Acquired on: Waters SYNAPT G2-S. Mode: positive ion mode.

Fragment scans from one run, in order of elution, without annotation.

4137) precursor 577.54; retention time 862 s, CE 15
67.06:5.4
81.07:3.9
95.09:2.8
135.12:7.8
177.15:2.2
221.09:3.2
231.13:3.3
265.27:4.4
281.06:4.1
282.07:3.4
305.18:2.7
311.28:2.2
377.36:2.6
401.35:2.7
516.19:2.3
527.39:2.3
577.44:2.3
577.54:100.0

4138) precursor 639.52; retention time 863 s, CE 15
93.07:1.5
157.11:1.5
173.14:1.3
227.19:1.4
311.24:1.5
313.29:1.1
339.31:1.4
340.31:2.1
340.42:1.5
526.17:1.4
600.50:4.6
600.52:5.5
603.56:1.1
604.32:1.8
607.70:1.6
639.32:2.7
639.46:1.9
639.52:100.0

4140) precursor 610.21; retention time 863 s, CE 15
73.05:9.3
147.07:17.1
221.09:37.8
222.09:8.0
267.01:57.2
268.01:9.9
269.01:9.8
281.06:35.5
282.06:16.9
283.06:8.1
326.98:10.7
355.09:100.0
356.09:36.4
357.08:21.9
401.00:17.9
403.00:6.3
415.05:7.0
610.21:12.6

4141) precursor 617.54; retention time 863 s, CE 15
74.18:5.4
95.09:3.1
145.11:2.1
177.58:3.3
249.12:3.3
250.26:8.9
252.28:4.5
258.24:2.2
261.23:2.2
264.28:64.2
265.28:13.8
282.29:7.6
339.31:2.2
339.59:3.0
385.43:3.8
600.64:4.7
617.47:3.1
617.54:100.0

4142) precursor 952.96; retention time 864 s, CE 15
770.31:46.0
824.52:59.7
825.54:45.5
904.27:51.6
906.75:58.7
911.69:50.8
931.82:45.5
932.90:65.8
933.25:48.0
940.15:47.3
940.97:78.8
941.68:52.7
941.87:49.8
950.62:80.6
951.28:87.3
952.71:100.0
952.86:55.1
953.33:48.7

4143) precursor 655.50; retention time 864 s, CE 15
137.10:8.7
147.13:6.5
209.80:11.3
223.16:10.6
227.21:10.9
232.67:6.6
249.12:12.4
313.29:6.4
319.24:6.5
376.62:6.6
391.67:6.6
409.72:11.4
474.28:8.1
544.40:8.5
572.75:7.7
635.40:7.4
655.49:100.0
655.73:8.2

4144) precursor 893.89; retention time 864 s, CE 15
129.11:55.6
639.39:58.3
717.96:79.8
825.03:61.0
861.77:99.4
880.29:83.5
880.54:66.9
884.61:69.5
887.12:72.2
890.40:59.5
891.48:83.0
892.01:88.4
893.52:57.8
893.62:75.0
893.78:80.3
893.94:100.0
894.03:87.6
894.09:67.4

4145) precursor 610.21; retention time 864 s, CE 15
73.05:10.8
147.07:24.6
221.09:48.3
222.09:9.1
267.01:62.0
268.01:13.3
269.01:7.9
281.06:37.9
282.06:15.5
283.06:5.9
326.98:14.8
355.08:100.0
356.09:41.6
357.08:18.7
401.00:25.7
403.00:8.0
415.06:7.6
610.21:17.2

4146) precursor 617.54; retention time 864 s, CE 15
95.09:1.7
109.11:2.8
133.11:1.9
149.14:1.7
249.12:4.0
250.26:8.0
252.28:4.7
264.28:53.9
265.28:10.0
282.29:14.3
283.30:2.2
339.30:5.5
387.39:2.3
599.53:5.3
600.63:1.9
601.63:2.3
617.48:5.9
617.54:100.0

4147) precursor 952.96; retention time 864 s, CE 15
129.11:38.5
717.46:38.3
824.52:48.3
893.50:36.9
916.09:100.0
928.69:38.7
933.10:43.2
938.18:34.5
939.27:41.1
940.74:32.5
941.93:37.8
947.78:60.6
948.33:37.9
951.02:38.3
951.34:54.2
952.77:80.8
953.20:35.8
953.28:82.6

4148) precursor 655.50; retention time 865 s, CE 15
84.09:7.4
86.10:5.6
159.13:7.5
227.21:19.6
293.24:6.2
314.29:6.1
370.37:6.1
385.08:6.9
385.29:9.2
483.46:7.8
538.59:6.1
541.48:10.8
577.09:7.3
577.25:6.0
617.47:7.2
655.35:8.7
655.41:10.1
655.50:100.0

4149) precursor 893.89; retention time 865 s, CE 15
129.11:55.9
631.44:38.8
717.47:68.6
824.53:43.6
839.81:39.2
861.92:40.5
866.20:36.9
868.09:40.7
879.82:39.2
880.73:46.6
884.06:43.3
885.44:49.1
891.94:42.0
893.61:84.4
893.64:100.0
893.69:53.1
893.82:49.8
893.89:35.0

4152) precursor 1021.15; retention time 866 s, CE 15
717.46:8.8
824.53:9.1
825.03:7.1
942.96:6.9
987.94:7.3
1004.50:6.6
1004.86:6.4
1008.87:8.5
1013.27:7.7
1018.12:13.2
1018.28:7.7
1018.83:6.3
1019.14:8.0
1020.86:16.1
1021.13:13.4
1021.23:43.1
1021.44:96.3
1021.51:100.0

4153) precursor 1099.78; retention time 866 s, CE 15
129.11:4.7
717.96:5.9
825.03:6.2
1083.92:6.8
1088.63:4.2
1090.15:4.3
1091.42:4.3
1094.46:5.6
1095.28:4.3
1095.78:7.1
1096.56:5.0
1097.04:5.5
1097.30:4.0
1098.18:4.7
1099.39:6.4
1099.71:47.1
1099.86:81.6
1100.09:100.0

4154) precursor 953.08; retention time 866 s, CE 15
129.11:26.7
631.44:21.6
717.46:31.1
717.96:26.6
824.53:31.5
880.83:20.1
890.05:18.6
894.14:19.7
939.53:22.9
939.94:23.2
942.05:28.6
942.40:42.8
942.80:28.8
947.87:21.4
949.15:32.3
951.50:25.6
953.27:100.0
953.41:71.7

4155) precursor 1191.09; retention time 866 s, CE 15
824.53:4.8
890.56:4.5
954.61:7.6
1048.63:4.9
1049.13:4.9
1166.39:4.7
1177.33:4.9
1183.50:5.7
1184.17:4.7
1184.79:5.0
1187.07:7.5
1187.27:4.9
1188.20:5.5
1189.46:5.9
1190.83:9.8
1191.09:15.9
1191.18:18.6
1191.43:100.0

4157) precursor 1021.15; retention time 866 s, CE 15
129.11:5.8
774.50:7.0
825.04:11.1
890.05:6.6
1004.65:6.3
1008.15:7.0
1009.07:6.2
1009.25:7.3
1016.90:5.6
1018.15:5.3
1018.87:8.9
1019.28:6.8
1020.86:11.2
1021.00:15.4
1021.15:17.9
1021.23:15.9
1021.29:29.7
1021.44:100.0

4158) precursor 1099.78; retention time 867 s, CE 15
824.53:6.5
825.03:9.7
890.56:5.1
1048.14:5.4
1048.63:6.9
1085.42:6.8
1088.81:4.6
1093.37:4.5
1095.77:4.9
1096.32:5.1
1096.63:6.2
1097.45:9.0
1097.96:6.1
1099.48:6.3
1099.70:36.1
1099.93:100.0
1100.01:96.8
1100.17:98.5

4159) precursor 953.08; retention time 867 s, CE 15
129.11:15.4
717.46:27.9
717.97:14.9
774.00:13.0
824.53:25.3
825.03:26.4
825.54:12.3
938.47:12.9
941.93:18.3
942.70:14.4
943.96:13.4
949.48:19.1
950.34:14.6
951.36:20.1
952.81:12.6
953.14:24.6
953.34:95.1
953.41:100.0

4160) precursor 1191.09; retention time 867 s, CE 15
825.03:5.1
1048.13:6.2
1048.63:4.3
1109.46:3.6
1173.35:3.8
1177.76:3.7
1184.80:4.1
1185.98:3.8
1187.93:5.1
1188.50:3.9
1189.14:4.5
1189.48:4.6
1190.77:6.1
1190.85:11.7
1191.03:13.0
1191.13:6.4
1191.26:37.6
1191.43:100.0

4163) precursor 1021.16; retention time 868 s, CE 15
129.11:10.6
717.45:5.9
717.96:11.7
824.53:11.4
825.04:13.5
825.53:6.2
890.06:5.6
890.56:7.4
1004.35:5.7
1007.79:5.6
1008.50:5.6
1016.61:5.6
1019.15:10.9
1019.49:6.7
1020.81:10.9
1020.88:9.9
1021.15:22.8
1021.37:100.0

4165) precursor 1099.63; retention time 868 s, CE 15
129.11:3.9
717.47:4.3
717.96:4.6
824.52:7.2
890.06:4.4
940.59:3.9
1048.13:4.8
1048.63:4.5
1063.52:3.9
1095.84:4.1
1097.24:5.1
1097.90:6.9
1099.44:6.5
1099.54:12.2
1099.63:22.7
1099.70:20.1
1099.77:37.6
1100.01:100.0

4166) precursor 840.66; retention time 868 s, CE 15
84.09:37.6
86.10:42.2
120.09:49.6
129.11:100.0
631.44:35.9
699.43:42.5
699.75:33.3
717.46:75.7
717.97:49.7
718.47:41.7
793.61:32.5
824.53:34.2
825.04:31.3
825.53:29.3
835.89:33.0
838.25:42.2
840.65:54.5
840.92:32.3

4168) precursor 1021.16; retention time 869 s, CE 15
129.11:7.2
717.47:10.2
717.96:7.0
774.01:5.5
824.53:9.4
825.03:6.0
890.05:4.8
1015.56:4.7
1016.82:5.2
1018.03:6.8
1018.87:6.2
1019.23:6.9
1019.51:5.5
1020.80:11.8
1020.85:7.9
1021.15:18.6
1021.22:41.2
1021.44:100.0

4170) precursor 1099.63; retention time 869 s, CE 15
717.46:4.6
717.96:3.6
824.53:4.8
890.56:3.9
998.10:3.7
1048.12:3.5
1074.67:3.7
1086.77:4.8
1094.52:3.6
1095.93:3.3
1096.30:3.4
1097.57:4.3
1099.49:12.0
1099.78:39.6
1100.01:100.0

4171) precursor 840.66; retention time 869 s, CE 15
84.08:50.2
86.10:39.0
120.09:39.2
129.11:100.0
631.44:30.0
717.47:74.9
717.97:52.8
774.01:37.7
774.51:42.0
824.53:38.0
825.04:69.3
831.35:39.3
840.36:83.3
840.42:35.8
840.53:59.4
840.59:29.8
840.73:31.9
840.86:37.7

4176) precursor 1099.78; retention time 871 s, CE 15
717.46:4.5
824.53:3.7
825.03:5.9
890.55:5.6
1044.64:4.6
1048.14:4.2
1086.62:4.2
1095.84:4.3
1096.25:3.7
1096.55:4.8
1097.03:4.4
1097.51:6.7
1097.86:4.0
1098.23:5.4
1099.47:6.6
1099.55:8.8
1099.62:17.0
1100.01:100.0

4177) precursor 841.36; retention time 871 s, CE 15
84.08:76.3
86.10:53.5
129.11:100.0
550.02:41.8
717.46:81.4
717.96:59.1
745.97:44.7
774.50:41.3
811.28:40.4
822.12:40.8
824.53:46.2
829.82:62.4
841.30:52.1
841.42:43.1
841.48:48.1
841.61:42.5
841.66:67.6
841.69:42.0

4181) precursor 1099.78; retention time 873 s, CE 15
892.63:9.1
904.50:11.1
1011.56:10.1
1060.08:9.1
1070.55:8.4
1079.34:7.8
1084.67:7.2
1091.95:9.1
1096.41:7.5
1097.10:8.1
1097.70:8.6
1098.04:9.0
1099.39:14.3
1099.51:12.5
1099.70:19.3
1099.78:38.0
1099.94:55.2
1100.01:100.0

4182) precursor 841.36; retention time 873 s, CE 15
84.09:69.4
120.09:43.9
129.11:90.5
550.03:39.0
665.40:38.7
693.42:37.8
699.42:45.3
717.46:52.7
717.96:56.2
824.53:92.6
825.04:67.8
833.19:60.6
836.08:40.3
839.83:39.0
841.16:50.8
841.53:44.4
841.64:37.7
841.66:100.0

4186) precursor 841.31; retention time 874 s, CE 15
84.08:62.5
86.10:52.1
104.06:33.3
120.09:48.8
129.11:100.0
574.89:32.4
631.44:43.0
717.46:57.0
717.96:63.7
769.66:32.4
802.71:36.1
824.53:54.2
825.04:40.4
838.56:40.6
839.42:43.5
841.42:35.2
841.60:39.4
841.62:44.4

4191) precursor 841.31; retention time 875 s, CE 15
84.08:47.0
120.09:48.9
129.11:100.0
136.08:43.2
217.14:41.0
631.94:50.4
717.46:56.9
717.97:53.1
766.74:43.1
796.98:41.8
822.54:41.1
824.53:58.2
825.03:49.1
826.06:41.7
829.06:62.4
829.30:41.1
839.25:58.2
841.23:45.5

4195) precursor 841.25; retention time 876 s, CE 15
54.69:57.6
66.85:31.6
72.29:35.1
84.08:52.2
86.10:49.7
120.09:51.5
129.11:100.0
631.44:51.1
631.93:32.4
699.09:37.4
699.42:35.4
717.46:52.0
767.43:34.6
792.62:31.1
795.01:47.6
806.52:49.7
834.61:33.4
841.47:34.4

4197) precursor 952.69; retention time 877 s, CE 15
120.09:25.5
129.11:28.6
717.46:44.3
717.96:27.1
824.53:42.6
825.04:42.6
891.63:34.8
921.06:25.2
942.07:32.1
942.28:24.8
948.24:20.8
949.94:32.3
950.26:21.0
951.13:23.3
952.35:24.9
952.41:100.0
952.48:33.5
952.52:37.3

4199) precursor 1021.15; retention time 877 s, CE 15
717.46:8.0
824.54:11.1
825.03:10.9
888.18:9.2
947.10:14.0
964.69:7.6
987.87:8.5
1004.40:8.2
1007.35:16.4
1010.76:11.0
1013.51:11.3
1014.00:8.7
1016.61:8.6
1019.30:8.7
1021.22:23.6
1021.30:63.0
1021.44:100.0
1021.51:97.1

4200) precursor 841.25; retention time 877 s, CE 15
50.53:89.4
84.09:69.4
86.10:67.9
120.09:64.4
129.11:99.9
699.09:57.5
717.46:55.4
774.50:39.9
799.36:47.4
824.53:83.3
825.03:64.1
828.81:50.8
838.89:40.3
839.60:63.6
839.66:49.9
841.24:100.0
841.30:53.1
841.54:45.1

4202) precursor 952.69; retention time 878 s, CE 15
129.11:63.1
717.47:84.3
824.53:72.1
825.03:84.8
919.76:61.1
932.07:70.9
942.05:55.3
942.28:68.3
948.53:55.2
949.49:74.7
949.87:55.9
949.93:58.2
952.37:64.3
952.40:60.9
952.48:93.8
952.54:100.0
952.84:68.9
952.88:59.3

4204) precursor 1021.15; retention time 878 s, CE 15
717.46:8.0
810.15:8.7
824.53:10.2
1000.87:8.0
1002.85:9.3
1006.74:7.5
1011.38:11.0
1015.24:7.2
1017.87:8.6
1018.88:8.1
1021.01:15.2
1021.08:9.5
1021.16:13.4
1021.22:11.8
1021.29:56.3
1021.36:85.7
1021.44:63.7
1021.51:100.0

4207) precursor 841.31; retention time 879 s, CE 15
84.08:60.6
86.10:55.7
89.82:61.5
129.11:100.0
187.15:43.6
342.14:43.4
699.42:46.7
717.97:47.6
824.54:62.6
825.03:59.5
825.35:47.4
831.41:62.7
833.20:52.0
834.36:53.1
835.08:50.3
839.72:50.3
841.48:70.2
841.60:45.9

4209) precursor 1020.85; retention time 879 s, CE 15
129.11:31.6
344.77:25.9
717.47:21.3
824.54:24.3
985.52:27.6
1000.27:23.5
1003.30:23.4
1007.02:33.4
1007.43:23.6
1011.72:25.1
1017.55:29.7
1018.98:22.3
1020.49:22.0
1020.65:31.4
1020.93:36.7
1021.07:36.0
1021.15:94.4
1021.23:100.0

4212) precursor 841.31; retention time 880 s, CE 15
84.08:69.7
86.10:53.4
120.09:44.1
129.11:100.0
199.08:39.9
574.89:44.0
717.46:69.1
726.76:47.2
785.10:54.1
824.53:76.3
825.53:40.4
829.96:75.9
830.26:61.8
831.25:66.6
832.09:49.1
838.25:42.0
838.95:39.2
839.09:46.7

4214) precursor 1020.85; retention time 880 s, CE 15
717.47:39.0
977.70:37.2
989.44:37.5
993.92:36.6
997.66:37.2
1000.57:45.0
1008.78:53.7
1008.93:35.8
1015.63:40.1
1017.43:38.8
1018.01:52.1
1018.80:44.5
1018.94:74.8
1019.17:39.8
1020.50:76.3
1021.14:59.5
1021.19:47.4
1021.22:100.0

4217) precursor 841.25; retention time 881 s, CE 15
68.78:80.8
120.09:42.7
129.11:69.9
732.98:42.8
743.42:69.0
774.01:42.6
803.32:61.6
821.15:84.7
830.58:62.2
834.06:47.0
836.35:100.0
837.62:67.8
837.77:65.4
841.24:48.6
841.37:41.6
841.47:46.0
841.49:53.5
841.54:52.5

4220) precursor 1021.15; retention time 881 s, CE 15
824.53:11.0
860.82:14.2
928.97:10.8
975.20:10.2
1002.81:10.2
1003.29:10.4
1007.42:10.7
1011.42:13.1
1012.24:13.2
1018.71:12.8
1019.06:15.4
1021.23:20.6
1021.29:12.4
1021.32:10.6
1021.37:38.5
1021.41:10.2
1021.44:64.7
1021.51:100.0

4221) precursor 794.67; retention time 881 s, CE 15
84.08:56.8
86.10:55.2
129.11:100.0
551.03:39.2
665.29:46.9
717.46:78.6
717.97:49.0
730.30:45.1
772.19:63.1
776.85:42.6
777.22:40.1
781.28:51.9
782.58:73.2
786.97:40.8
790.24:41.0
792.90:62.0
794.33:41.9
794.45:65.9

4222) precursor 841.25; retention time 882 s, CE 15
129.11:59.5
496.22:45.6
631.44:50.1
717.97:52.2
737.63:43.7
810.10:40.5
810.27:39.5
815.59:41.6
822.47:51.1
824.10:41.6
824.54:37.1
836.93:44.7
839.22:53.8
839.44:66.7
839.72:100.0
841.35:58.2
841.36:80.7
841.48:49.2

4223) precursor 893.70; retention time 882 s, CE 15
120.09:37.5
129.11:37.4
319.43:100.0
665.75:34.8
824.53:60.6
825.03:33.9
855.76:46.3
867.97:36.3
886.58:40.8
888.52:38.5
890.56:52.9
891.99:36.8
893.52:50.6
893.76:48.1
893.94:73.8
894.00:39.5
894.02:34.6
894.06:87.3

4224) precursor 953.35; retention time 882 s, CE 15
129.11:22.9
893.29:18.8
925.39:24.4
939.91:33.4
940.81:21.4
945.62:21.1
947.54:18.0
947.90:18.4
951.19:19.8
951.55:32.7
953.34:52.1
953.41:100.0
953.47:54.9
953.54:34.6
953.60:68.0
953.62:28.9
953.68:66.1
953.74:57.2

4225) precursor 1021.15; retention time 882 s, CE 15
717.46:14.2
717.97:13.6
718.47:12.7
977.27:25.4
991.84:13.8
999.15:13.8
1003.35:12.7
1011.66:16.0
1013.41:21.0
1014.85:15.3
1016.28:11.8
1019.08:18.9
1021.23:33.6
1021.29:19.3
1021.31:29.3
1021.37:100.0
1021.43:53.1
1021.51:85.2

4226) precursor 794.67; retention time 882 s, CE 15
84.08:24.9
129.11:48.4
321.62:100.0
406.03:33.2
627.74:19.4
665.41:24.9
717.46:23.0
717.97:24.6
718.47:31.4
750.43:29.7
756.17:29.9
759.30:22.4
765.28:29.7
765.80:32.5
767.45:19.6
781.14:20.6
790.67:54.9
794.58:21.6

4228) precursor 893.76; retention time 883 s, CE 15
243.53:45.8
796.06:48.0
824.23:40.8
824.54:30.8
825.53:39.4
849.40:63.5
851.24:30.2
860.00:36.0
882.35:42.0
882.88:34.3
885.71:37.9
886.21:30.9
888.64:29.8
890.52:32.3
891.82:37.0
893.76:70.7
894.08:100.0
894.14:38.9

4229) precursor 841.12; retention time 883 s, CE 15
86.10:49.8
129.11:75.8
611.41:47.3
694.17:62.5
715.74:71.1
718.47:50.4
775.01:60.6
792.91:55.1
804.91:79.6
810.67:50.5
816.25:76.0
816.72:49.8
818.69:88.7
828.41:49.3
831.36:53.7
839.13:50.9
839.14:62.4
839.24:100.0

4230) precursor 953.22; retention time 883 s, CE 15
825.03:25.8
910.78:25.8
923.85:40.7
928.18:24.8
941.94:33.0
945.01:59.5
950.33:64.8
950.71:43.5
951.04:22.5
951.28:22.6
953.15:34.3
953.28:27.1
953.34:31.0
953.38:25.1
953.41:75.1
953.48:36.2
953.55:83.3
953.60:100.0

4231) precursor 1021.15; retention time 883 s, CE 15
174.05:31.5
902.37:23.8
969.92:25.4
981.48:32.9
1006.38:28.1
1008.97:26.4
1009.15:36.7
1010.58:46.7
1017.36:27.0
1020.85:28.1
1020.94:32.3
1021.18:40.6
1021.22:26.8
1021.28:45.4
1021.36:83.5
1021.39:27.6
1021.42:100.0
1021.45:55.3

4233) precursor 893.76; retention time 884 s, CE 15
129.11:49.9
717.96:32.2
729.77:33.9
803.18:41.7
825.04:48.5
836.72:33.7
867.96:99.0
878.41:39.5
880.06:38.2
888.43:33.6
890.72:33.6
891.21:57.2
891.59:37.3
891.75:46.4
893.64:37.9
893.94:36.5
894.07:68.7
894.13:100.0

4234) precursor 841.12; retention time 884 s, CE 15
84.08:81.0
86.10:97.0
129.11:100.0
148.91:74.5
205.12:89.4
741.93:82.4
745.20:54.7
775.09:64.2
789.60:81.8
815.52:78.9
825.03:61.1
825.53:70.3
825.58:66.7
827.00:82.1
835.01:63.6
835.90:58.0
836.76:73.7
841.45:64.7

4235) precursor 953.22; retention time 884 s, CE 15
660.89:26.5
717.46:29.1
797.73:21.9
825.03:26.9
883.98:28.7
888.33:18.8
928.78:24.6
934.17:20.5
940.54:44.1
941.68:40.7
942.12:31.1
951.20:22.7
951.57:20.5
953.28:17.7
953.41:66.5
953.47:100.0
953.54:24.3
953.61:97.7

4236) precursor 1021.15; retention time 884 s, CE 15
717.48:14.8
755.00:23.1
946.39:15.7
950.60:18.9
959.72:18.3
981.33:19.0
1000.72:18.0
1007.28:17.5
1011.96:21.8
1012.37:22.6
1016.77:19.9
1017.03:16.4
1021.02:20.0
1021.11:31.9
1021.15:53.8
1021.22:36.8
1021.43:50.0
1021.50:100.0

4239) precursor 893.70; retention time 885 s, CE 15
74.26:46.4
120.09:38.2
781.95:56.7
815.05:52.0
834.91:39.0
845.59:55.6
855.91:100.0
864.00:36.1
865.81:47.6
870.13:52.9
872.41:46.9
888.92:45.0
889.81:69.4
891.33:46.4
891.82:43.8
892.02:47.9
893.89:42.9
894.07:87.5

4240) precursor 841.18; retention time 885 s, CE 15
86.10:50.0
129.11:77.8
250.46:49.2
631.44:50.5
655.39:40.8
699.42:51.3
717.47:45.4
734.71:57.1
751.64:39.0
756.44:44.5
779.80:41.6
792.74:90.0
803.03:47.9
810.81:82.5
824.54:44.6
831.02:50.5
838.23:51.0
841.54:100.0

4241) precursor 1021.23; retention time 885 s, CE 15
781.24:13.4
843.16:13.2
882.77:13.0
899.86:13.8
976.44:14.0
989.18:25.1
993.30:29.5
1004.29:16.1
1008.93:13.5
1011.36:17.2
1016.56:15.1
1019.09:26.6
1019.12:12.1
1021.29:48.0
1021.37:19.2
1021.44:22.4
1021.51:100.0
1021.58:16.8

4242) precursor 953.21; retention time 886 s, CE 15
524.63:38.1
717.47:39.3
775.13:71.7
809.27:37.4
825.02:41.3
840.97:54.1
871.26:55.0
907.55:39.8
913.85:44.0
922.87:35.6
926.82:94.3
936.61:95.1
938.63:47.4
942.00:100.0
942.18:43.5
950.04:58.3
951.48:48.4
953.37:49.9

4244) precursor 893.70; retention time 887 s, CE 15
84.09:25.2
470.27:24.5
488.64:32.0
516.36:30.3
536.14:41.5
574.88:65.3
580.00:24.8
605.36:31.0
613.38:28.9
717.46:51.0
717.97:25.5
725.94:29.9
734.98:100.0
756.23:41.5
782.45:27.5
804.50:29.6
806.90:28.9
838.62:30.6

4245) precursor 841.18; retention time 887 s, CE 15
84.08:100.0
86.10:84.3
129.11:74.9
265.11:56.0
408.66:45.6
470.24:44.0
528.75:49.2
588.70:41.9
594.05:45.0
621.73:69.6
639.37:54.4
660.41:79.1
672.36:42.4
693.09:98.4
717.45:42.2
718.47:42.9
779.19:90.0
783.95:60.7

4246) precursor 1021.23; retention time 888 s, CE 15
129.11:53.3
165.15:62.6
555.26:69.6
587.40:56.5
699.10:76.5
707.05:57.4
717.47:68.3
717.97:80.0
752.47:53.9
763.44:52.2
774.51:61.7
804.95:54.8
824.53:100.0
825.00:60.9
904.54:53.0
941.07:66.1
988.50:56.5
998.61:70.5

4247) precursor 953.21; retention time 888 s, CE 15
240.11:75.3
565.35:100.0
622.06:51.8
631.93:42.9
661.42:45.9
665.75:43.5
702.59:94.7
717.47:45.9
720.64:44.1
730.74:50.6
774.01:50.0
824.54:53.5
825.04:42.4
825.81:51.8
826.03:83.0
892.54:80.0
940.76:74.7
947.34:57.7

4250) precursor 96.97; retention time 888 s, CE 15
52.30:48.2
53.07:30.7
53.89:31.6
55.63:31.6
59.87:100.0
65.43:38.6
66.14:30.7
66.79:45.6
68.02:41.2
71.00:36.0
73.23:29.8
76.49:27.2
77.33:48.2
79.00:31.6
81.87:27.2
85.96:44.7
88.01:80.7
97.24:30.7

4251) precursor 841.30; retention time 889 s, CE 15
100.40:77.2
123.06:70.2
129.11:83.3
283.77:100.0
473.98:85.1
680.41:69.3
714.07:96.5
714.76:78.1
717.46:86.0
718.43:71.9
718.47:69.3
725.69:87.7
768.39:71.9
770.24:65.8
792.21:69.3
808.49:97.4
824.53:94.7
834.04:95.6

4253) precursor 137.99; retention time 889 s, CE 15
77.80:100.0
98.97:11.5
100.96:10.9
118.39:39.6
131.08:13.8

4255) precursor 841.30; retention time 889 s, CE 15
84.08:42.2
215.14:51.7
358.35:44.9
421.29:72.8
466.30:53.1
556.28:68.7
627.36:53.8
631.92:43.5
689.06:44.2
717.46:55.1
774.43:55.1
781.31:67.3
785.47:100.0
788.96:49.7
820.46:76.2
824.53:46.9
829.69:75.5
836.81:98.6

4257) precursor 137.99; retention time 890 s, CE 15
80.25:45.6
98.96:100.0
100.96:41.9
113.18:37.2

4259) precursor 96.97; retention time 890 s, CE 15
51.23:37.7
59.05:100.0
59.74:21.7
61.65:46.4
63.05:39.0
64.83:58.0
65.42:75.3
67.77:27.5
68.51:29.0
69.69:20.3
84.66:27.5
88.00:23.2

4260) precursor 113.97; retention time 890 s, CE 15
54.13:100.0
84.25:96.4
103.70:89.3
105.38:53.6

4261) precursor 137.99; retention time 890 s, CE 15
58.52:100.0
92.97:95.4
100.96:72.7
